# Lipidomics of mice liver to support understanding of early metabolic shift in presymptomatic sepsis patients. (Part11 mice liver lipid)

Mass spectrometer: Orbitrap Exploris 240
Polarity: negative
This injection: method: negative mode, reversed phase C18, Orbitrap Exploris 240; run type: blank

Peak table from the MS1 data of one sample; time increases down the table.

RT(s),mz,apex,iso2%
837,696.860,3.5e4,-
837,503.882,3.0e4,-
837,906.772,2.5e4,-
839,299.866,3.6e4,-
839,512.167,2.7e4,-
839,760.768,2.9e4,-
839,628.803,2.8e4,-
839,892.729,2.5e4,-
841,646.789,2.7e4,-
841,722.417,2.7e4,-
841,428.845,2.6e4,-
841,429.859,2.5e4,-
842,379.932,3.1e4,-
842,787.786,2.6e4,-
842,202.940,2.5e4,-
843,654.579,3.9e4,-
843,650.567,3.2e4,-
843,309.174,2.7e4,-
843,705.576,2.5e4,-
843,792.790,3.3e4,-
843,627.556,3.1e4,-
843,906.774,2.8e4,-
844,496.833,2.8e4,-
845,720.372,4.8e4,-
845,344.135,2.9e4,-
845,632.808,2.6e4,-
846,618.845,2.8e4,-
846,363.942,2.8e4,-
847,583.886,2.5e4,-
847,406.881,2.5e4,-
847,696.794,2.5e4,-
848,595.858,3.0e4,-
849,786.774,3.8e4,-
849,680.370,3.4e4,-
849,290.934,2.7e4,-
849,203.060,2.4e4,-
850,844.802,3.0e4,-
851,432.864,2.7e4,-
851,205.988,2.6e4,-
851,257.919,2.5e4,-
